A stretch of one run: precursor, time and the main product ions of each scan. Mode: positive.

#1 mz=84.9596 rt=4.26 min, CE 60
• 57.034 (1.00)
• 56.965 (0.84)
• 55.018 (0.51)
• 84.960 (0.42)
• 67.054 (0.05)

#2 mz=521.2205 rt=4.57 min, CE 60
• 521.221 (1.00)
• 57.914 (0.03)
• 57.910 (0.02)
• 389.180 (0.02)
• 227.127 (0.01)

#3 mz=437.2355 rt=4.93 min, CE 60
• 437.236 (1.00)
• 109.308 (0.01)

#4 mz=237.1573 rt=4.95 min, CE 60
• 237.158 (1.00)
• 59.289 (0.01)

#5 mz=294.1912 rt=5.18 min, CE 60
• 59.049 (1.00)
• 91.054 (0.96)
• 107.049 (0.88)
• 188.164 (0.61)
• 55.935 (0.60)
• 84.960 (0.51)
• 248.054 (0.50)
• 151.095 (0.49)
• 73.065 (0.48)
• 213.060 (0.47)
• 61.952 (0.35)

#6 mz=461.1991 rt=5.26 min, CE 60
• 461.200 (1.00)
• 391.123 (0.05)
• 329.158 (0.01)
• 417.207 (0.01)

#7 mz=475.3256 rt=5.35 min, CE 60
• 475.326 (1.00)
• 457.316 (0.01)

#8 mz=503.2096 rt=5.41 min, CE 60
• 503.211 (1.00)
• 55.912 (0.03)
• 55.909 (0.02)
• 371.169 (0.02)
• 89.060 (0.01)
• 377.110 (0.01)

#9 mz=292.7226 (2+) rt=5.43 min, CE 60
• 114.091 (1.00)
• 96.081 (0.18)
• 69.070 (0.14)
• 79.054 (0.11)
• 453.344 (0.06)
• 209.165 (0.06)
• 322.249 (0.05)
• 113.107 (0.05)

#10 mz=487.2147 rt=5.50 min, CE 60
• 487.215 (1.00)
• 185.042 (0.52)
• 325.032 (0.28)
• 324.024 (0.18)
• 333.080 (0.07)
• 335.095 (0.02)

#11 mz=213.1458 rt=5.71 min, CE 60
• 213.146 (1.00)
• 79.054 (0.13)
• 107.086 (0.13)
• 67.054 (0.10)
• 91.054 (0.10)
• 95.049 (0.09)
• 84.960 (0.08)
• 93.070 (0.08)
• 167.071 (0.07)
• 95.086 (0.07)
• 135.080 (0.07)
• 109.065 (0.06)
• 168.974 (0.06)
• 107.049 (0.06)

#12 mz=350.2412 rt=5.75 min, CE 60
• 350.242 (1.00)
• 91.054 (0.01)

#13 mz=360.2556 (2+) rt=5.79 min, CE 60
• 114.091 (1.00)
• 351.743 (0.25)
• 96.081 (0.20)
• 295.201 (0.19)
• 79.054 (0.19)
• 69.070 (0.18)
• 360.256 (0.10)
• 606.420 (0.09)
• 303.714 (0.08)
• 493.339 (0.06)
• 571.383 (0.06)
• 584.439 (0.06)
• 228.159 (0.06)
• 227.176 (0.05)

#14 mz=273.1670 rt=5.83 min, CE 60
• 273.168 (1.00)
• 123.044 (0.01)
• 84.960 (0.01)
• 155.974 (0.01)
• 111.974 (0.01)

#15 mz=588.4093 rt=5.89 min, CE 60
• 588.411 (1.00)
• 570.400 (0.01)

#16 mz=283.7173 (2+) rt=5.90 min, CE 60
• 114.091 (1.00)
• 96.081 (0.18)
• 69.070 (0.12)
• 79.054 (0.09)
• 209.165 (0.07)
• 113.107 (0.07)
• 322.249 (0.06)
• 453.344 (0.06)
• 435.333 (0.03)

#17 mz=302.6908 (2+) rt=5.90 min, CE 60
• 302.691 (1.00)
• 96.081 (0.16)
• 293.686 (0.11)
• 69.070 (0.09)
• 237.144 (0.07)
• 56.965 (0.07)
• 228.139 (0.05)
• 79.054 (0.04)
• 188.060 (0.04)
• 189.607 (0.03)
• 180.602 (0.03)
• 265.123 (0.03)
• 170.049 (0.03)
• 214.633 (0.03)

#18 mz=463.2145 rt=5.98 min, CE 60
• 463.215 (1.00)
• 331.175 (0.01)
• 114.092 (0.01)
• 137.060 (0.01)

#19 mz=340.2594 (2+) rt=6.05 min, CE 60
• 114.091 (1.00)
• 96.081 (0.18)
• 69.070 (0.14)
• 435.333 (0.13)
• 548.418 (0.11)
• 79.054 (0.10)

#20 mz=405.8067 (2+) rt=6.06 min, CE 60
• 114.091 (1.00)
• 96.081 (0.18)
• 69.070 (0.15)
• 79.054 (0.10)
• 209.165 (0.07)
• 113.107 (0.06)
• 228.160 (0.06)
• 566.429 (0.05)
• 453.343 (0.04)
• 227.175 (0.03)
• 322.249 (0.03)

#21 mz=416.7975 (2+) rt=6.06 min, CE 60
• 114.091 (1.00)
• 408.285 (0.28)
• 351.743 (0.27)
• 416.798 (0.26)
• 96.081 (0.20)
• 69.070 (0.19)
• 79.054 (0.17)
• 360.256 (0.15)
• 606.421 (0.09)
• 295.201 (0.08)
• 407.793 (0.06)
• 571.383 (0.06)
• 228.160 (0.06)
• 227.175 (0.05)

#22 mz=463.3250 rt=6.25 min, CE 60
• 463.326 (1.00)
• 51.481 (0.03)
• 51.478 (0.03)
• 115.830 (0.02)

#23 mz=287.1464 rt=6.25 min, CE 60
• 287.147 (1.00)
• 273.032 (0.10)
• 67.054 (0.06)
• 259.059 (0.06)
• 105.003 (0.05)
• 86.993 (0.05)
• 91.054 (0.05)
• 93.070 (0.05)
• 123.081 (0.05)
• 95.049 (0.05)
• 130.825 (0.05)
• 264.803 (0.04)
• 105.070 (0.04)
• 141.090 (0.04)

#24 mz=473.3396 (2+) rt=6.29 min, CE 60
• 114.091 (1.00)
• 473.340 (0.43)
• 408.285 (0.22)
• 464.827 (0.21)
• 96.081 (0.20)
• 416.798 (0.18)
• 69.070 (0.17)
• 79.054 (0.17)
• 351.744 (0.09)
• 719.505 (0.09)
• 464.335 (0.08)
• 606.423 (0.08)
• 228.160 (0.06)
• 360.257 (0.06)

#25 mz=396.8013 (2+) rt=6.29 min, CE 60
• 114.091 (1.00)
• 96.081 (0.20)
• 69.070 (0.15)
• 548.418 (0.11)
• 79.054 (0.11)
• 435.333 (0.08)
• 228.160 (0.05)
• 661.502 (0.05)
• 434.349 (0.04)
• 113.107 (0.03)
• 209.165 (0.03)
• 547.433 (0.03)
• 132.102 (0.03)

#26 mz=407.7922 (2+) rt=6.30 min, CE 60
• 407.793 (1.00)
• 114.091 (0.33)
• 96.081 (0.16)
• 69.070 (0.10)
• 792.586 (0.05)
• 79.054 (0.04)
• 91.459 (0.03)
• 113.107 (0.03)
• 228.159 (0.03)
• 384.707 (0.02)
• 209.165 (0.02)
• 227.175 (0.02)
• 669.996 (0.01)
• 396.317 (0.01)

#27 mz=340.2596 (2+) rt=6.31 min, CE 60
• 114.091 (1.00)
• 96.081 (0.19)
• 69.070 (0.13)
• 79.054 (0.10)
• 113.107 (0.07)
• 209.165 (0.06)
• 322.249 (0.04)

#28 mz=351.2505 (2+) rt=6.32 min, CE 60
• 114.091 (1.00)
• 588.410 (0.18)
• 96.081 (0.15)
• 69.070 (0.14)
• 342.245 (0.12)
• 351.249 (0.11)
• 79.054 (0.10)
• 285.703 (0.06)
• 209.165 (0.05)
• 475.325 (0.04)
• 113.107 (0.04)
• 342.740 (0.03)

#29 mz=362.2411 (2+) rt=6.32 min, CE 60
• 701.494 (1.00)
• 362.242 (0.43)
• 702.497 (0.14)
• 77.944 (0.04)

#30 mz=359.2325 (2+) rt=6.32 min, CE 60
• 359.233 (1.00)
• 96.081 (0.17)
• 69.070 (0.09)
• 114.091 (0.05)
• 56.965 (0.04)
• 237.144 (0.04)
• 293.686 (0.04)
• 79.054 (0.04)
• 228.138 (0.04)
• 188.060 (0.03)
• 350.228 (0.03)
• 265.123 (0.02)
• 170.049 (0.02)
• 283.133 (0.02)

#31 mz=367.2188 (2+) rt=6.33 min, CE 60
• 367.220 (1.00)
• 358.214 (1.00)
• 114.091 (0.77)
• 96.081 (0.67)
• 301.672 (0.51)
• 69.070 (0.48)
• 245.130 (0.28)
• 79.054 (0.20)
• 358.716 (0.18)
• 280.111 (0.15)
• 213.032 (0.14)
• 113.107 (0.11)
• 185.037 (0.11)
• 209.165 (0.10)

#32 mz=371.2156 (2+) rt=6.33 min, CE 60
• 114.091 (1.00)
• 362.212 (0.97)
• 96.081 (0.68)
• 371.217 (0.52)
• 69.070 (0.49)
• 305.670 (0.46)
• 79.054 (0.22)
• 249.127 (0.21)
• 362.714 (0.15)
• 113.107 (0.13)
• 209.165 (0.10)
• 288.105 (0.09)
• 289.089 (0.07)
• 67.054 (0.07)

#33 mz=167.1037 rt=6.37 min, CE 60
• 84.960 (1.00)
• 102.970 (0.19)
• 56.965 (0.18)
• 106.964 (0.08)
• 58.943 (0.06)
• 107.001 (0.06)
• 120.981 (0.05)
• 97.008 (0.05)
• 111.023 (0.05)
• 121.016 (0.05)
• 107.086 (0.04)
• 104.948 (0.04)
• 88.990 (0.04)
• 57.935 (0.03)

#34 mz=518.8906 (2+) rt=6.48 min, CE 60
• 114.091 (1.00)
• 96.081 (0.23)
• 228.160 (0.12)
• 79.054 (0.11)
• 209.165 (0.10)
• 113.107 (0.08)
• 678.528 (0.06)
• 227.175 (0.06)
• 565.445 (0.05)
• 341.244 (0.05)
• 566.430 (0.04)
• 322.249 (0.04)
• 679.516 (0.04)
• 791.613 (0.03)

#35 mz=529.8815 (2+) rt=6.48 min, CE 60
• 114.091 (1.00)
• 529.882 (0.67)
• 473.340 (0.25)
• 96.081 (0.21)
• 521.370 (0.17)
• 79.054 (0.17)
• 464.828 (0.14)
• 408.284 (0.11)
• 520.877 (0.10)
• 832.591 (0.09)
• 719.507 (0.08)
• 228.160 (0.08)
• 227.175 (0.08)
• 416.797 (0.07)

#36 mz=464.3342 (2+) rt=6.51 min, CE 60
• 464.335 (1.00)
• 114.091 (0.33)
• 96.081 (0.15)
• 69.070 (0.07)
• 79.054 (0.05)
• 228.160 (0.03)
• 113.107 (0.03)
• 832.584 (0.02)
• 209.165 (0.02)
• 408.285 (0.02)
• 116.083 (0.01)
• 905.680 (0.01)
• 227.176 (0.01)
• 91.460 (0.01)

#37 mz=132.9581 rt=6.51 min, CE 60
• 105.003 (1.00)
• 86.993 (0.52)
• 119.019 (0.27)
• 123.014 (0.23)
• 68.982 (0.17)
• 56.942 (0.14)
• 72.937 (0.11)
• 90.948 (0.09)
• 104.964 (0.05)
• 91.024 (0.04)
• 59.930 (0.04)
• 105.070 (0.04)
• 118.968 (0.04)
• 122.974 (0.03)

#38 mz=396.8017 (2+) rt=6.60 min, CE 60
• 114.091 (1.00)
• 96.081 (0.21)
• 69.070 (0.13)
• 79.054 (0.10)
• 209.165 (0.08)
• 113.107 (0.07)
• 228.159 (0.03)

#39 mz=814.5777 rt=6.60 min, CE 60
• 814.580 (1.00)
• 796.567 (0.01)

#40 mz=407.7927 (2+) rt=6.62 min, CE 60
• 114.091 (1.00)
• 407.791 (0.20)
• 398.787 (0.19)
• 96.081 (0.16)
• 69.070 (0.15)
• 342.245 (0.14)
• 79.054 (0.10)
• 701.495 (0.09)
• 588.411 (0.06)
• 209.165 (0.05)
• 399.286 (0.05)
• 113.107 (0.05)
• 587.426 (0.04)
• 350.759 (0.04)

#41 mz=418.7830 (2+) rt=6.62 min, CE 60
• 418.784 (1.00)
• 814.578 (0.29)
• 815.582 (0.06)
• 114.091 (0.04)
• 796.566 (0.02)
• 104.695 (0.02)
• 96.081 (0.01)
• 153.127 (0.01)
• 90.504 (0.01)
• 90.510 (0.01)

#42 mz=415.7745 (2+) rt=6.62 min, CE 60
• 415.775 (1.00)
• 96.081 (0.18)
• 69.070 (0.10)
• 114.091 (0.08)
• 237.144 (0.04)
• 79.054 (0.04)
• 228.138 (0.04)
• 188.060 (0.03)
• 265.122 (0.03)
• 170.049 (0.03)
• 293.686 (0.03)
• 113.107 (0.02)
• 283.133 (0.02)
• 189.607 (0.02)

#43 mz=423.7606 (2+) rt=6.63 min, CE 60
• 423.762 (1.00)
• 114.091 (0.85)
• 414.756 (0.82)
• 96.081 (0.58)
• 358.214 (0.41)
• 69.070 (0.40)
• 79.054 (0.22)
• 245.130 (0.21)
• 301.672 (0.18)
• 415.257 (0.16)
• 113.107 (0.13)
• 280.112 (0.13)
• 209.165 (0.09)
• 213.032 (0.09)

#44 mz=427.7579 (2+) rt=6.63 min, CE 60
• 114.091 (1.00)
• 418.754 (0.69)
• 96.081 (0.58)
• 427.759 (0.41)
• 69.070 (0.38)
• 362.212 (0.33)
• 79.054 (0.19)
• 419.255 (0.14)
• 305.669 (0.12)
• 113.107 (0.10)
• 209.165 (0.10)
• 249.127 (0.08)
• 288.105 (0.07)
• 271.079 (0.07)

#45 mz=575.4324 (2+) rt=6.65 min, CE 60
• 114.091 (1.00)
• 96.081 (0.25)
• 228.160 (0.17)
• 209.165 (0.13)
• 113.107 (0.09)
• 341.244 (0.08)
• 791.612 (0.08)
• 678.527 (0.07)
• 227.176 (0.07)
• 679.517 (0.04)
• 565.445 (0.04)
• 566.430 (0.04)
• 453.343 (0.04)
• 245.186 (0.04)

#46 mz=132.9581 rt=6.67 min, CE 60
• 105.003 (1.00)
• 86.993 (0.49)
• 119.019 (0.24)
• 123.014 (0.22)
• 68.982 (0.17)
• 56.942 (0.15)
• 72.937 (0.11)
• 90.948 (0.10)
• 91.024 (0.06)
• 104.963 (0.06)
• 59.930 (0.05)
• 122.974 (0.04)
• 105.070 (0.03)
• 118.968 (0.03)

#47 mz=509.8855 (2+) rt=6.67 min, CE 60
• 114.091 (1.00)
• 96.081 (0.24)
• 228.160 (0.11)
• 79.054 (0.09)
• 660.517 (0.07)
• 209.165 (0.07)
• 547.433 (0.07)
• 548.420 (0.06)
• 113.107 (0.06)
• 661.505 (0.06)
• 341.244 (0.06)
• 227.175 (0.04)
• 435.332 (0.04)
• 434.349 (0.04)

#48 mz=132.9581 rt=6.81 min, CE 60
• 105.003 (1.00)
• 86.993 (0.52)
• 119.019 (0.27)
• 123.014 (0.22)
• 68.982 (0.15)
• 56.942 (0.12)
• 72.937 (0.09)
• 90.948 (0.09)
• 59.930 (0.05)
• 104.964 (0.04)
• 91.024 (0.04)
• 105.070 (0.03)
• 118.967 (0.03)

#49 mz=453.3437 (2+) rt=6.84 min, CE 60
• 114.091 (1.00)
• 96.081 (0.24)
• 69.070 (0.13)
• 209.165 (0.10)
• 79.054 (0.10)
• 113.107 (0.08)
• 228.159 (0.05)
• 226.191 (0.04)
• 322.249 (0.03)

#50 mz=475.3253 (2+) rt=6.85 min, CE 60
• 475.326 (1.00)
• 927.662 (0.14)
• 928.667 (0.02)
• 909.656 (0.02)
• 118.830 (0.01)
• 114.092 (0.01)

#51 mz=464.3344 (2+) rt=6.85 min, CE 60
• 114.091 (1.00)
• 464.334 (0.25)
• 455.330 (0.22)
• 96.081 (0.19)
• 398.787 (0.16)
• 69.070 (0.13)
• 79.054 (0.12)
• 342.245 (0.08)
• 701.496 (0.07)
• 455.829 (0.06)
• 700.510 (0.06)
• 209.165 (0.06)
• 407.794 (0.06)
• 113.107 (0.05)

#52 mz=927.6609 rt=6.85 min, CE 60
• 927.664 (1.00)
• 103.068 (0.03)
• 103.076 (0.03)
• 909.652 (0.01)

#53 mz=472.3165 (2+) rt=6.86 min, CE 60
• 472.318 (1.00)
• 96.081 (0.18)
• 114.091 (0.12)
• 69.070 (0.09)
• 79.054 (0.05)
• 188.060 (0.04)
• 237.144 (0.03)
• 113.107 (0.03)
• 283.133 (0.03)
• 170.049 (0.03)
• 293.686 (0.03)
• 228.139 (0.03)
• 265.122 (0.02)
• 360.196 (0.02)

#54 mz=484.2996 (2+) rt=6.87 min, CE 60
• 114.091 (1.00)
• 475.296 (0.74)
• 96.081 (0.54)
• 484.301 (0.50)
• 418.754 (0.31)
• 69.070 (0.26)
• 79.054 (0.19)
• 475.797 (0.16)
• 113.108 (0.12)
• 362.211 (0.12)
• 209.165 (0.10)
• 271.078 (0.08)
• 288.104 (0.08)
• 305.669 (0.08)

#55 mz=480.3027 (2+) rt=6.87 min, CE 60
• 480.304 (1.00)
• 114.091 (0.95)
• 471.298 (0.76)
• 96.081 (0.53)
• 414.756 (0.32)
• 69.070 (0.27)
• 79.054 (0.19)
• 471.799 (0.16)
• 358.214 (0.14)
• 280.111 (0.13)
• 245.130 (0.13)
• 113.107 (0.12)
• 209.165 (0.11)
• 301.673 (0.11)

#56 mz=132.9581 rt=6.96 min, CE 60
• 105.003 (1.00)
• 86.993 (0.54)
• 119.019 (0.25)
• 123.014 (0.24)
• 68.982 (0.16)
• 56.942 (0.14)
• 72.937 (0.10)
• 90.948 (0.09)
• 104.963 (0.05)
• 91.024 (0.04)
• 59.930 (0.04)
• 122.974 (0.03)
• 105.070 (0.03)
• 118.967 (0.03)

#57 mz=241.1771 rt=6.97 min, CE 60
• 241.178 (1.00)
• 81.070 (0.19)
• 67.054 (0.17)
• 91.054 (0.16)
• 95.086 (0.16)
• 69.070 (0.15)
• 93.070 (0.13)
• 55.054 (0.12)
• 121.101 (0.11)
• 79.054 (0.11)
• 107.086 (0.10)
• 97.065 (0.10)
• 105.070 (0.09)
• 123.080 (0.08)

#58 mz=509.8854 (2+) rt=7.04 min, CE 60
• 114.091 (1.00)
• 96.081 (0.25)
• 209.165 (0.13)
• 79.054 (0.10)
• 113.107 (0.10)
• 228.160 (0.08)
• 226.191 (0.05)
• 341.243 (0.05)
• 322.249 (0.05)
• 227.175 (0.04)
• 565.444 (0.04)
• 678.528 (0.04)

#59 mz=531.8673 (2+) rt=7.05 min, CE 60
• 531.868 (1.00)
• 1040.746 (0.12)
• 1041.750 (0.02)
• 1022.736 (0.02)
• 132.965 (0.01)
• 114.091 (0.01)
• 115.640 (0.01)

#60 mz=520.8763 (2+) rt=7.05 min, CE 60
• 114.091 (1.00)
• 520.876 (0.30)
• 511.872 (0.27)
• 96.081 (0.21)
• 455.330 (0.17)
• 79.054 (0.12)
• 398.788 (0.08)
• 700.511 (0.08)
• 209.165 (0.08)
• 512.372 (0.08)
• 464.336 (0.07)
• 228.160 (0.06)
• 813.594 (0.06)
• 701.496 (0.06)

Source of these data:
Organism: Cormus domestica
Instrument: Thermo Q Exactive Orbitrap
Method: positive mode, data-dependent top5 MS2
Time: T1 (harvest ripening stage 1)
Material: fruit
Extract: ethanol:water 4:1
Sample: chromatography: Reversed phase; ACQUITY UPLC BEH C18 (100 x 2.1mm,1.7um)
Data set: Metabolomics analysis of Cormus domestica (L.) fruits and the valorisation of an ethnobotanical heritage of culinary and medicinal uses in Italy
